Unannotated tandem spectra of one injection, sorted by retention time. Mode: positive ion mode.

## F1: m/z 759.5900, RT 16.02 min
281.1878 : 55; 282.1381 : 27; 415.1915 : 13; 429.1156 : 26; 430.2300 : 20; 455.3823 : 16; 503.1104 : 34; 504.2054 : 40; 505.1500 : 14; 572.7780 : 14; 573.5672 : 16; 574.7294 : 23; 618.4678 : 14; 619.1434 : 18; 627.6127 : 13; 629.4489 : 55; 635.6183 : 13; 665.3835 : 23; 671.3132 : 20; 697.6975 : 18; 699.6641 : 59; 700.5649 : 49; 701.6569 : 50; 715.5982 : 14; 723.6810 : 19; 724.5847 : 28; 741.6377 : 100; 742.6022 : 50

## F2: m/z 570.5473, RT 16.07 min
135.1515 : 7; 137.1465 : 5; 225.1980 : 47; 254.2729 : 19; 271.3313 : 7; 272.2973 : 100; 328.3387 : 17; 496.4871 : 14; 553.4208 : 6

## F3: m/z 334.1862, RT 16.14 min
97.0989 : 22; 99.1299 : 18; 101.0965 : 19; 109.0783 : 12; 113.1162 : 15; 115.0637 : 14; 123.0895 : 13; 127.0671 : 7; 131.0926 : 6; 137.1191 : 8; 141.1617 : 10; 149.1239 : 15; 155.1735 : 7; 157.1524 : 15; 164.1895 : 6; 167.1624 : 13; 169.1797 : 15; 171.0721 : 15; 203.2247 : 11; 204.1444 : 14; 215.2260 : 34; 243.1616 : 6; 274.2560 : 13; 298.2307 : 6; 299.2182 : 19; 306.2937 : 8; 316.1794 : 72; 317.1267 : 100

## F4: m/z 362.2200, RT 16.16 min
95.0673 : 5; 99.1379 : 14; 101.0677 : 10; 109.1358 : 5; 111.0169 : 9; 113.0755 : 12; 114.9735 : 5; 123.1270 : 8; 131.0811 : 4; 132.1321 : 7; 133.1394 : 4; 139.1508 : 4; 141.0483 : 5; 153.1864 : 4; 157.0917 : 14; 215.1204 : 6; 230.2483 : 4; 243.1962 : 5; 260.1496 : 8; 287.1764 : 4; 302.1988 : 11; 303.1975 : 6; 316.3292 : 4; 326.2642 : 4; 327.1953 : 12; 343.3557 : 6; 344.2647 : 36; 345.2701 : 100

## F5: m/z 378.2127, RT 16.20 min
97.1024 : 27; 98.9828 : 53; 101.0751 : 14; 111.1204 : 17; 113.0488 : 32; 114.9912 : 41; 117.1181 : 7; 123.1212 : 19; 139.0840 : 9; 141.1096 : 19; 155.1153 : 14; 157.0441 : 54; 169.1285 : 12; 171.0465 : 10; 248.1256 : 44; 277.1726 : 10; 287.2709 : 9; 294.1362 : 8; 300.7986 : 8; 316.3055 : 7; 318.2881 : 52; 327.2130 : 10; 334.3049 : 11; 342.3684 : 9; 343.2260 : 18; 359.3929 : 25; 360.2406 : 100; 361.2240 : 81

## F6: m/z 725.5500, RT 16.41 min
541.5243 : 3; 665.0132 : 17; 665.6682 : 100; 666.4890 : 26; 725.5436 : 2

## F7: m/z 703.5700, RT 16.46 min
184.0390 : 100; 185.0325 : 26; 186.0388 : 9; 671.4296 : 2; 684.5474 : 7; 685.5491 : 12

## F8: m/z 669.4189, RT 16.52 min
283.2092 : 51; 284.2961 : 19; 295.2019 : 15; 297.0369 : 16; 309.1165 : 17; 311.2206 : 73; 312.3709 : 27; 325.2253 : 16; 351.2441 : 16; 365.2502 : 17; 367.1568 : 23; 381.1186 : 13; 407.2943 : 13; 425.3557 : 21; 436.1019 : 49; 481.3492 : 18; 483.3510 : 20; 531.3774 : 22; 539.2338 : 54; 550.7358 : 17; 555.4196 : 13; 569.3397 : 14; 581.2948 : 24; 595.2803 : 19; 609.4465 : 34; 611.4294 : 100; 651.3654 : 58; 652.4025 : 17

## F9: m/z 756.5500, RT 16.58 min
184.0621 : 100; 185.0539 : 21; 186.0603 : 5

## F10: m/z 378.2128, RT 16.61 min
97.1339 : 41; 99.0781 : 39; 101.1371 : 25; 111.1240 : 22; 113.0492 : 32; 115.0891 : 40; 123.0455 : 24; 137.1580 : 11; 139.0531 : 11; 141.1496 : 14; 142.1413 : 10; 151.1940 : 12; 155.1184 : 14; 157.0984 : 57; 193.1435 : 9; 195.2378 : 22; 231.1579 : 12; 248.1157 : 29; 287.0229 : 8; 290.0219 : 14; 301.2480 : 9; 318.2501 : 27; 319.2445 : 8; 336.2732 : 12; 343.2519 : 16; 360.3423 : 90; 361.2073 : 100; 369.1730 : 22

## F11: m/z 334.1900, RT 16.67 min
95.1126 : 8; 97.0564 : 26; 99.0679 : 14; 101.0997 : 28; 111.1068 : 11; 113.1104 : 20; 115.1276 : 18; 123.1369 : 10; 127.1055 : 11; 131.0412 : 9; 137.1149 : 6; 141.0966 : 9; 149.1186 : 15; 157.0866 : 20; 167.1218 : 22; 169.0646 : 24; 171.1736 : 33; 183.2058 : 7; 215.1450 : 32; 256.2758 : 6; 267.2596 : 10; 271.1544 : 7; 274.2669 : 20; 276.1918 : 10; 289.3105 : 8; 299.1993 : 11; 316.2591 : 74; 317.2395 : 100

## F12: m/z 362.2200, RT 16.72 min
97.0765 : 13; 99.0599 : 19; 101.0929 : 11; 109.1369 : 3; 111.1261 : 7; 113.0374 : 10; 115.1286 : 6; 123.1329 : 9; 125.1668 : 4; 132.0865 : 11; 139.0555 : 4; 141.0402 : 3; 157.0676 : 7; 171.1635 : 4; 232.2800 : 4; 243.2886 : 7; 260.1970 : 5; 271.2260 : 4; 295.2347 : 4; 301.3045 : 4; 302.2298 : 7; 303.3285 : 6; 326.2761 : 3; 327.2199 : 12; 344.0878 : 34; 345.1674 : 100; 353.1613 : 6; 353.8983 : 8

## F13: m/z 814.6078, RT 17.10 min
141.8953 : 4; 146.9818 : 33; 157.0768 : 4; 184.0737 : 85; 209.9965 : 4; 282.3532 : 4; 300.8308 : 4; 495.6509 : 5; 513.2408 : 6; 523.0756 : 4; 609.4897 : 17; 631.4709 : 100; 641.8741 : 5; 697.0636 : 4; 755.4559 : 10; 800.4631 : 4; 809.6859 : 4

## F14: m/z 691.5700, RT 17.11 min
125.0001 : 2; 184.0738 : 100; 185.0774 : 28; 186.0780 : 12

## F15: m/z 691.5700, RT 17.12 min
184.0315 : 100; 185.0620 : 26; 186.0809 : 10; 592.5913 : 3; 593.6875 : 5; 672.6451 : 6; 673.6468 : 10

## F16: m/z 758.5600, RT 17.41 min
184.0424 : 100; 185.0510 : 22; 186.0265 : 5

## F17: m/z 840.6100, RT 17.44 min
184.0898 : 9; 283.3139 : 3; 416.3756 : 2; 476.5116 : 3; 502.4106 : 4; 524.3916 : 7; 586.3825 : 2; 603.6862 : 8; 627.7543 : 6; 643.7257 : 3; 655.5332 : 4; 657.5987 : 6; 710.4577 : 4; 742.7532 : 2; 777.6381 : 4; 779.8896 : 5; 780.7420 : 25; 781.6068 : 100; 782.7018 : 9; 802.6897 : 24; 803.6715 : 8; 804.7795 : 6; 805.5521 : 7; 810.7684 : 2; 822.7170 : 12; 823.6096 : 11

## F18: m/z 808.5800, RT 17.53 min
184.1067 : 100; 185.0631 : 16; 624.5996 : 2; 747.7341 : 5; 748.6286 : 22; 749.6081 : 3

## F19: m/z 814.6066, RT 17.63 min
93.0699 : 5; 111.1077 : 4; 184.0736 : 100; 185.0794 : 5; 212.8041 : 4; 228.1278 : 4; 284.2681 : 4; 284.9171 : 4; 301.0547 : 6; 443.2607 : 5; 502.3311 : 36; 503.3336 : 19; 504.3403 : 7; 524.3083 : 11; 614.6581 : 5; 697.5253 : 4; 716.1455 : 4; 716.2155 : 4; 723.8677 : 4; 734.1865 : 4

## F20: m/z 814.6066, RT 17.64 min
184.0588 : 2; 502.4450 : 8; 503.4196 : 3; 504.5010 : 4; 629.6336 : 4; 672.8453 : 6; 673.7560 : 27; 674.5315 : 4; 675.2091 : 2; 754.6279 : 7; 755.7049 : 9; 756.6654 : 100; 779.7618 : 3; 784.3847 : 2; 796.7770 : 3; 797.7276 : 4

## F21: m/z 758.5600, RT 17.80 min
184.0759 : 100; 185.0517 : 23; 186.0526 : 6

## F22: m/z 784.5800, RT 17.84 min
184.0902 : 100; 185.0439 : 16; 724.5368 : 4; 725.5785 : 2

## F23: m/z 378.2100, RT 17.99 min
95.0939 : 15; 99.0834 : 59; 109.1506 : 13; 113.1375 : 30; 123.1033 : 21; 125.1276 : 7; 131.0150 : 9; 137.1218 : 9; 139.1110 : 9; 141.1406 : 25; 142.1319 : 11; 155.2010 : 8; 157.1619 : 42; 171.2142 : 9; 177.1899 : 7; 195.1740 : 13; 220.1245 : 7; 231.1607 : 7; 248.1946 : 21; 263.2669 : 7; 272.2756 : 7; 318.2171 : 36; 319.3008 : 9; 332.3669 : 12; 343.2649 : 17; 359.6811 : 57; 360.3369 : 100; 361.3127 : 84

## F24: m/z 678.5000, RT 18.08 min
95.0855 : 4; 109.1009 : 4; 121.1017 : 3; 123.1174 : 3; 133.0857 : 4; 184.0737 : 34; 209.1913 : 5; 210.1944 : 3; 253.2556 : 2; 254.2582 : 2; 255.2318 : 3; 291.2326 : 4; 311.2985 : 3; 359.0717 : 2; 535.4688 : 11; 536.4757 : 12; 537.4792 : 100; 574.1338 : 2; 678.5054 : 5

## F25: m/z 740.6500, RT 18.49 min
184.0705 : 100; 185.0346 : 21; 186.0424 : 7; 599.5364 : 4; 710.8973 : 8; 721.7983 : 3; 722.7148 : 12

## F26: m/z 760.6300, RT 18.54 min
146.9822 : 11; 184.0738 : 44; 185.0774 : 10; 186.0781 : 4; 537.5715 : 3; 555.5824 : 2; 577.5641 : 100; 578.5679 : 6; 701.5574 : 50; 702.5635 : 3; 760.6332 : 4

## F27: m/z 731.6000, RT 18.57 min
125.0001 : 3; 184.0735 : 100; 185.0772 : 25; 186.0780 : 11

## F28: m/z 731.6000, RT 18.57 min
184.0470 : 100; 185.0635 : 24; 186.1372 : 8; 682.3218 : 4; 713.6393 : 15

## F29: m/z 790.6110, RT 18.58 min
184.0481 : 59; 524.4116 : 4; 610.6920 : 2; 649.5581 : 11; 730.5500 : 11; 731.6120 : 9; 732.6183 : 100; 760.2543 : 3; 772.8026 : 3; 773.6725 : 4

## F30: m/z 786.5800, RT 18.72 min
125.0000 : 4; 184.0737 : 100; 185.0773 : 38; 186.0780 : 36; 187.0814 : 7; 645.4865 : 6

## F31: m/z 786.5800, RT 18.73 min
184.0623 : 100; 185.0632 : 40; 186.0636 : 32; 187.0648 : 5; 645.5297 : 19; 743.5485 : 22

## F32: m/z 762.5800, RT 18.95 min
124.9998 : 4; 184.0737 : 100; 185.0773 : 45; 186.0780 : 44; 187.0816 : 11

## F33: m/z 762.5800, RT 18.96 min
184.0466 : 100; 185.0761 : 49; 186.0527 : 51; 187.0443 : 11; 188.1185 : 2

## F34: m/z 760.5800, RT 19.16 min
184.0675 : 100; 185.0782 : 27; 186.0710 : 10

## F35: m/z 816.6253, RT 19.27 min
184.0370 : 100; 502.4858 : 3; 503.7054 : 2; 504.4317 : 8; 505.4185 : 3; 506.4667 : 3; 526.4736 : 3; 550.3795 : 14; 664.1314 : 2; 674.9406 : 14; 675.6797 : 13; 756.7051 : 2; 757.6773 : 13; 758.7349 : 12; 773.6370 : 2; 799.8000 : 2

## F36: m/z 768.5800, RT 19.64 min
184.0494 : 100; 185.0471 : 17; 186.0370 : 3; 526.3541 : 4; 527.3602 : 7

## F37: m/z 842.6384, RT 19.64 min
184.1031 : 16; 528.4376 : 2; 550.3648 : 3; 659.2750 : 3; 782.5626 : 10; 783.6034 : 74; 784.6113 : 100; 825.5709 : 3

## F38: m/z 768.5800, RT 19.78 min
184.0182 : 100; 185.0629 : 19; 186.0668 : 5; 526.4023 : 4; 527.3931 : 9; 528.4069 : 2; 709.5563 : 5

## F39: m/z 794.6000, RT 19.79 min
184.0845 : 100; 185.0199 : 16; 526.3841 : 4; 527.3819 : 6; 553.4067 : 3; 611.6074 : 3; 735.5954 : 16

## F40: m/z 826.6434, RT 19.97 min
184.0151 : 28; 311.3124 : 4; 462.5175 : 7; 464.5269 : 14; 503.4661 : 4; 553.4919 : 4; 589.5962 : 4; 601.7458 : 4; 603.4996 : 5; 643.6932 : 12; 668.2353 : 5; 703.6367 : 6; 730.5350 : 9; 741.6837 : 5; 754.7114 : 10; 755.5145 : 4; 764.7867 : 9; 765.8134 : 5; 766.8027 : 30; 767.5957 : 94; 768.6722 : 60; 788.3573 : 6; 790.8134 : 10; 791.5316 : 5; 797.4231 : 10; 799.6733 : 6; 808.7526 : 26; 826.6549 : 100

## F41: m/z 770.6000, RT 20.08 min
184.0717 : 100; 185.0579 : 19; 186.0389 : 5

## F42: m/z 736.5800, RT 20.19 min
125.0000 : 4; 184.0737 : 100; 185.0772 : 25; 186.0779 : 10

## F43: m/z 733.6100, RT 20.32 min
184.0754 : 100; 185.0832 : 29; 186.1184 : 11; 609.6227 : 2; 715.6801 : 20

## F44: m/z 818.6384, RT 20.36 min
184.0399 : 18; 478.3634 : 3; 758.9547 : 4; 759.6690 : 30; 760.7015 : 100; 800.8729 : 3; 801.5395 : 2

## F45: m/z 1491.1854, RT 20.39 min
731.6479 : 47; 745.6981 : 3; 760.6354 : 68; 774.6501 : 8; 943.6836 : 100

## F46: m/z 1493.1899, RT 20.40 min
714.8224 : 3; 731.7101 : 28; 732.7153 : 53; 733.7357 : 26; 746.8836 : 3; 760.6718 : 45; 761.6892 : 80; 762.6884 : 24; 774.8164 : 5; 775.7181 : 7; 776.7706 : 5; 943.7472 : 49; 944.7983 : 100; 945.8005 : 77; 1434.3646 : 3

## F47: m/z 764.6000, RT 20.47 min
124.9999 : 4; 184.0737 : 100; 185.0773 : 42; 186.0780 : 44; 187.0815 : 10

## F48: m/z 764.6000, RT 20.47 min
184.0447 : 100; 185.0527 : 44; 186.0456 : 44; 187.1498 : 11; 623.8712 : 3; 637.0381 : 6; 721.6342 : 4

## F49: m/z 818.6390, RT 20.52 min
184.0336 : 29; 478.4148 : 2; 504.4874 : 6; 552.5605 : 5; 554.5704 : 2; 677.5008 : 3; 690.6533 : 2; 759.6783 : 22; 760.6901 : 100; 801.6906 : 4

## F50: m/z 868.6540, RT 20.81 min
266.0765 : 5; 464.4619 : 3; 502.3624 : 80; 504.5304 : 6; 506.4841 : 32; 507.1966 : 2; 530.4788 : 3; 584.3077 : 25; 586.7361 : 3; 588.4129 : 6; 603.6538 : 9; 604.6423 : 2; 606.4751 : 5; 613.5847 : 4; 685.8802 : 2; 726.4434 : 2; 728.2878 : 3; 749.8019 : 2; 751.6030 : 3; 762.7284 : 4; 807.7993 : 3; 808.7067 : 88; 809.7020 : 51; 810.7011 : 100; 832.8084 : 6; 833.7899 : 5; 850.6714 : 5; 851.8317 : 5

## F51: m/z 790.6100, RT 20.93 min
125.0000 : 5; 184.0737 : 100; 185.0773 : 42; 186.0780 : 39; 187.0815 : 8

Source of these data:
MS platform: LTQ Velos ETD
Run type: pooled QC
Method: LC-MS/MS lipidomics, positive mode
Title: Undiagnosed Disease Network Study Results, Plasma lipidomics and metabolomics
